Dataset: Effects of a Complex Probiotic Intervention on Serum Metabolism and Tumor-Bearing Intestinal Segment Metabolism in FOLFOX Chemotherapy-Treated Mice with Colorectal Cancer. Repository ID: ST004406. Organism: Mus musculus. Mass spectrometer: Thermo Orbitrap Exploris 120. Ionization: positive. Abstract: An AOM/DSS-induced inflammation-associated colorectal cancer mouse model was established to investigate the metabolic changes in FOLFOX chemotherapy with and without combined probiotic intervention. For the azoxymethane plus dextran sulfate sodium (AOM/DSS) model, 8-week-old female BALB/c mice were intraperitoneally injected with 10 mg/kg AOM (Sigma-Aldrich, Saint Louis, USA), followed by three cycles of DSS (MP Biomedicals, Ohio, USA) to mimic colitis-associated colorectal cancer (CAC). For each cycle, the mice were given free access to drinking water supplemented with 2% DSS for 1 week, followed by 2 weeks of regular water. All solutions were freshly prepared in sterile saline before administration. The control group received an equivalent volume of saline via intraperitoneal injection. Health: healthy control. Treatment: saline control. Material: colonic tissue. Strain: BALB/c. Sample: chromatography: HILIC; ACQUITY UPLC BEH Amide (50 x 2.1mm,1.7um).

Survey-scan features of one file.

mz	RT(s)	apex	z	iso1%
334.197	31	4.2e5	-	-
368.181	31	3.1e5	-	-
104.992	31	2.8e5	-	-
738.548	32	3.5e6	1	44
698.556	32	2.7e6	1	50
754.523	32	2.5e6	1	40
79.619	32	7.9e5	-	-
416.285	32	5.4e5	-	-
350.087	32	4.7e5	-	-
140.118	32	4.5e5	-	-
362.174	32	3.5e5	-	-
554.514	32	3.3e5	-	-
79.730	32	3.1e5	-	-
114.091	32	2.7e5	-	-
145.097	33	2.8e6	-	-
201.123	33	1.6e6	-	-
438.284	33	1.3e6	-	-
116.070	33	9.7e5	-	-
410.253	33	7.9e5	-	-
714.551	33	6.4e5	-	-
292.132	33	5.5e5	-	-
688.536	33	5.4e5	-	-
276.155	33	5.3e5	-	-
440.301	33	5.1e5	-	-
85.076	33	4.8e5	-	-
427.325	33	4.4e5	-	-
414.321	33	4.0e5	-	-
381.263	33	3.9e5	-	-
310.274	33	3.6e5	-	-
126.102	33	2.9e5	-	-
453.234	33	2.8e5	-	-
183.061	33	2.5e5	-	-
260.124	33	2.1e6	-	-
330.202	33	2.0e6	1	16
260.160	33	1.7e6	1	11
499.301	33	1.7e6	-	-
165.051	33	1.5e6	-	-
102.055	33	1.3e6	-	-
759.638	33	1.0e6	1	38
377.230	33	1.0e6	-	-
115.050	33	1.0e6	-	-
175.144	33	8.9e5	-	-
231.133	33	8.6e5	-	-
809.653	33	7.5e5	-	-
87.055	33	7.1e5	-	-
400.307	33	6.9e5	-	-
110.071	33	6.5e5	-	-
242.284	33	6.5e5	-	-
290.134	33	5.9e5	-	-
757.622	33	5.5e5	-	-
466.329	33	4.7e5	-	-
286.176	33	4.2e5	-	-
117.102	33	4.2e5	-	-
412.269	33	3.8e5	-	-
492.345	33	3.3e5	-	-
310.140	33	3.3e5	-	-
492.308	33	3.2e5	-	-
354.165	33	2.6e5	-	-
882.598	34	3.9e6	1	50
705.590	34	3.3e6	1	40
886.630	34	3.3e6	1	57
221.113	34	2.5e6	-	-
731.608	34	2.4e6	1	37
814.573	34	2.3e6	1	66
884.613	34	2.1e6	1	53
804.590	34	2.0e6	1	51
90.178	34	2.0e6	-	-
214.253	34	1.7e6	-	-
848.656	34	1.2e6	1	60
846.636	34	1.1e6	-	-
86.951	34	1.1e6	-	-
890.661	34	1.1e6	-	-
785.652	34	1.0e6	1	46
246.144	34	9.7e5	-	-
787.667	34	9.3e5	1	57
892.678	34	9.2e5	-	-
850.669	34	9.1e5	-	-
181.028	34	6.7e5	-	-
88.076	34	5.8e5	-	-
460.311	34	5.3e5	-	-
203.102	34	4.8e5	-	-
729.594	34	4.0e5	-	-
142.035	34	3.3e5	-	-
437.236	34	3.2e5	-	-
764.558	35	2.6e6	1	40
788.558	35	2.1e6	1	52
92.845	35	1.8e6	-	-
802.573	35	1.7e6	1	52
800.557	35	1.7e6	1	45
87.842	35	1.5e6	-	-
88.290	35	1.4e6	-	-
85.287	35	1.3e6	-	-
154.086	35	1.2e6	-	-
88.066	35	1.2e6	-	-
86.285	35	1.2e6	-	-
842.668	35	1.1e6	1	57
92.958	35	1.1e6	-	-
872.554	35	1.0e6	-	-
92.510	35	8.8e5	-	-
453.209	35	8.6e5	-	-
88.401	35	7.3e5	-	-
86.172	35	7.0e5	-	-
86.396	35	5.9e5	-	-
93.069	35	5.5e5	-	-
504.337	35	4.8e5	-	-
92.621	35	4.0e5	-	-
92.286	35	3.9e5	-	-
86.509	35	2.9e5	-	-
481.261	35	2.6e5	-	-
87.064	35	3.2e6	-	-
848.555	35	3.2e6	1	45
564.358	35	2.3e6	1	29
762.542	35	1.6e6	1	53
83.394	35	1.4e6	-	-
83.618	35	1.1e6	-	-
497.235	35	1.1e6	-	-
90.290	35	1.1e6	-	-
824.612	35	9.7e5	1	52
93.182	35	9.7e5	-	-
844.524	35	9.6e5	1	34
541.261	35	9.1e5	-	-
83.730	35	5.7e5	-	-
93.293	35	4.8e5	-	-
88.514	35	2.8e5	-	-
202.652	35	2.7e5	-	-
820.525	36	2.6e6	1	55
83.170	36	2.0e6	-	-
89.731	36	1.5e6	-	-
746.511	36	1.5e6	1	57
770.510	36	1.3e6	1	52
828.548	36	1.1e6	1	76
812.521	36	1.0e6	1	58
83.282	36	9.5e5	-	-
846.537	36	8.0e5	1	41
585.287	36	7.7e5	1	32
85.399	36	7.3e5	-	-
173.092	36	6.7e5	-	-
83.506	36	6.4e5	-	-
762.481	36	5.0e5	-	-
84.510	37	3.5e6	1	10
742.573	37	3.4e6	1	50
772.620	37	3.1e6	1	48
730.573	37	3.0e6	1	42
740.558	37	1.3e6	1	46
774.635	37	1.2e6	1	52
756.588	37	8.5e5	1	31
181.097	37	8.2e5	-	-
80.615	37	7.9e5	-	-
800.612	37	6.7e5	1	56
824.554	37	6.6e5	1	42
184.073	37	6.3e5	-	-
710.511	37	5.0e5	1	39
826.570	37	4.2e5	-	-
802.626	37	4.1e5	-	-
90.291	37	3.8e5	-	-
88.062	37	3.4e5	-	-
90.403	37	3.2e5	-	-
823.599	37	3.0e5	-	-
784.675	37	2.8e5	-	-
720.496	37	2.6e5	-	-
195.644	37	2.5e5	-	-
88.173	37	2.3e5	-	-
84.286	37	3.1e6	-	-
790.535	37	2.7e6	1	42
87.400	37	2.4e6	-	-
81.619	37	1.8e6	-	-
87.177	37	1.5e6	-	-
87.624	37	1.3e6	-	-
722.511	37	1.1e6	1	51
87.512	37	1.1e6	-	-
85.395	37	8.6e5	-	-
87.288	37	7.9e5	-	-
87.736	37	6.2e5	-	-
82.733	37	3.9e5	-	-
85.507	37	3.9e5	-	-
572.524	37	3.5e5	-	-
83.068	37	3.3e5	-	-
204.105	37	2.6e5	-	-
86.729	37	2.5e5	-	-
774.598	38	2.2e6	1	50
772.582	38	1.9e6	1	49
798.539	38	1.8e6	1	45
754.536	38	1.4e6	1	75
608.384	38	1.2e6	-	-
82.957	38	6.8e5	-	-
714.543	38	5.7e5	-	-
84.947	38	3.4e5	-	-
284.331	39	3.1e6	1	18
84.621	39	2.4e6	-	-
168.065	39	1.9e6	-	-
732.588	39	1.3e6	-	-
416.353	39	7.5e5	1	28
418.368	39	5.7e5	-	-
688.526	39	5.2e5	1	52
356.352	39	5.1e5	-	-
629.314	39	4.5e5	-	-
396.383	39	3.5e5	-	-
309.109	39	2.8e5	-	-
390.336	39	3.0e6	1	27
700.527	39	2.7e6	1	39
737.578	39	2.4e6	1	16
81.731	39	2.2e6	-	-
84.397	39	1.6e6	-	-
256.299	39	1.5e6	-	-
392.352	39	1.3e6	1	30
150.055	39	1.2e6	-	-
302.305	39	1.1e6	1	22
78.061	39	4.0e5	-	-
84.733	39	3.9e5	-	-
184.056	39	3.8e5	-	-
79.842	39	3.8e5	-	-
80.066	39	3.6e5	-	-
334.175	39	2.8e5	-	-
340.320	40	3.0e6	1	21
366.336	40	2.8e6	1	25
704.555	40	2.5e6	1	39
674.511	40	1.5e6	-	-
652.411	40	8.8e5	-	-
691.546	40	4.5e5	-	-
609.388	40	4.4e5	-	-
262.139	40	3.4e5	-	-
733.591	41	6.7e5	-	-
364.320	41	5.2e5	-	-
328.320	41	4.8e5	-	-
318.279	41	4.3e5	-	-
698.511	41	4.2e5	-	-
454.388	41	3.3e5	-	-
150.058	41	2.5e5	-	-
84.062	41	2.5e5	-	-
184.206	41	1.6e6	1	19
372.243	41	1.5e6	1	28
314.305	41	8.4e5	1	27
760.513	41	7.7e5	-	-
738.507	41	3.9e5	1	52
82.953	41	3.3e5	-	-
648.495	41	3.0e5	-	-
806.512	41	2.5e5	-	-
730.537	42	3.5e6	1	45
692.558	42	3.4e6	1	42
81.731	42	2.5e6	-	-
742.535	42	2.2e6	1	44
228.268	42	1.6e6	1	16
81.395	42	1.6e6	-	-
796.524	42	1.2e6	1	53
690.542	42	1.0e6	-	-
97.076	42	7.5e5	-	-
354.235	42	6.1e5	-	-
675.515	42	6.0e5	-	-
81.842	42	5.3e5	-	-
314.341	42	4.1e5	-	-
696.438	42	4.0e5	1	59
285.289	42	3.7e5	-	-
269.160	42	3.4e5	-	-
121.051	42	3.2e5	-	-
204.097	42	2.8e5	-	-
338.305	42	2.7e5	-	-
82.729	42	2.3e5	-	-
676.527	43	2.5e6	1	42
716.521	43	2.1e6	1	44
704.520	43	9.8e5	1	35
78.505	43	8.3e5	-	-
302.171	43	7.6e5	-	-
728.520	43	6.7e5	1	42
381.263	43	6.1e5	-	-
99.055	43	5.2e5	-	-
80.062	43	4.5e5	-	-
180.086	43	3.8e5	-	-
78.616	43	3.6e5	-	-
312.289	43	3.0e5	-	-
714.505	43	2.8e5	-	-
364.186	43	2.7e5	-	-
81.045	43	2.6e5	-	-
332.163	43	2.5e5	-	-
757.623	43	2.5e5	-	-
339.289	43	2.3e5	-	-
381.188	43	2.3e5	-	-
662.511	43	2.2e5	-	-
300.191	43	2.4e6	1	16
108.055	43	2.2e6	1	7
692.521	43	1.1e6	1	38
812.669	43	8.7e5	-	-
299.080	43	6.8e5	-	-
169.076	43	4.1e5	-	-
826.596	43	4.1e5	1	70
331.197	43	3.8e5	-	-
317.181	43	3.5e5	-	-
429.376	43	3.0e5	-	-
177.066	43	2.8e5	-	-
731.608	44	2.5e6	-	-
184.133	44	9.1e5	-	-
113.071	44	6.5e5	-	-
99.092	44	5.6e5	-	-
729.594	44	5.1e5	-	-
163.042	44	4.3e5	-	-
379.248	44	2.6e5	-	-
450.358	44	2.3e5	-	-
246.133	44	2.2e5	-	-
286.310	45	6.4e5	1	24
198.185	45	6.2e5	-	-
180.174	45	4.8e5	-	-
538.519	45	4.5e5	1	54
678.505	45	4.4e5	-	-
396.274	45	4.1e5	-	-
140.082	45	3.9e5	-	-
244.190	45	3.4e6	1	14
251.077	45	2.0e6	1	11
318.300	45	1.5e6	1	22
337.237	45	1.4e6	1	22
78.175	45	1.0e6	-	-
372.274	45	9.5e5	1	27
448.342	45	9.3e5	1	36
428.373	45	9.1e5	-	-
358.227	45	7.9e5	-	-
398.290	45	7.5e5	1	28
266.172	45	6.7e5	-	-
110.071	45	5.9e5	-	-
167.092	45	5.9e5	-	-
690.505	45	4.5e5	1	47
78.287	45	3.9e5	-	-
438.283	45	3.8e5	-	-
90.091	45	3.6e5	-	-
424.305	45	3.1e5	-	-
301.216	45	3.0e5	-	-
787.669	45	2.6e5	-	-
177.087	46	3.0e6	-	-
400.305	46	1.9e6	1	28
159.076	46	7.9e5	-	-
732.607	46	7.8e5	-	-
529.530	46	4.8e5	1	40
319.226	46	4.5e5	-	-
189.087	46	4.3e5	-	-
112.058	46	3.9e5	-	-
167.081	46	3.7e5	-	-
88.050	46	3.5e5	-	-
289.033	46	3.0e5	-	-
456.296	46	2.8e5	-	-
306.118	46	2.5e5	-	-
217.118	47	1.8e6	-	-
187.107	47	1.3e6	-	-
426.357	47	9.7e5	1	30
212.118	47	9.3e5	-	-
173.071	47	7.5e5	-	-
166.050	47	7.4e5	-	-
120.065	47	3.9e5	-	-
218.092	47	3.3e5	-	-
291.079	47	3.2e5	-	-
130.086	47	2.9e5	-	-
175.086	47	4.6e5	-	-
454.280	47	2.5e5	-	-
242.284	48	3.4e6	1	19
416.300	48	2.0e6	1	26
282.119	48	1.9e6	1	13
444.332	48	8.9e5	1	28
320.294	48	7.6e5	-	-
442.317	48	5.3e5	1	28
660.512	48	4.0e5	1	33
689.560	48	3.9e5	-	-
267.108	48	2.7e5	-	-
232.129	49	1.5e6	1	10
214.118	49	9.9e5	-	-
701.561	49	9.3e5	-	-
281.095	49	8.0e5	-	-
215.102	49	6.4e5	-	-
393.204	49	4.2e5	-	-
294.119	49	2.3e5	-	-
440.300	49	2.6e6	1	27
433.199	49	9.8e5	1	26
412.269	49	9.0e5	1	24
377.230	49	8.1e5	1	23
341.211	49	6.5e5	1	26
359.221	49	6.4e5	1	29
363.253	49	4.2e5	-	-
393.225	50	1.5e6	1	26
417.224	50	1.2e6	1	26
200.237	50	1.1e6	1	13
476.333	50	1.1e6	1	29
431.275	50	8.0e5	-	-
421.256	50	6.2e5	1	20
414.285	50	5.8e5	-	-
145.072	50	5.7e5	-	-
437.230	50	4.3e5	-	-
453.257	50	3.9e5	-	-
419.241	50	3.3e5	-	-
361.237	50	2.8e5	-	-
435.214	50	2.5e5	-	-
199.080	50	9.7e5	-	-
248.124	50	9.4e5	-	-
388.269	50	6.2e5	-	-
140.118	50	5.6e5	-	-
212.164	50	4.9e5	-	-
215.054	50	3.8e5	-	-
189.066	50	3.6e5	-	-
175.082	51	9.2e5	-	-
197.064	51	7.8e5	-	-
103.050	51	2.5e5	-	-
256.263	51	2.3e5	-	-
165.051	52	2.0e6	-	-
149.071	52	9.2e5	-	-
140.002	52	9.1e5	-	-
191.081	52	8.4e5	-	-
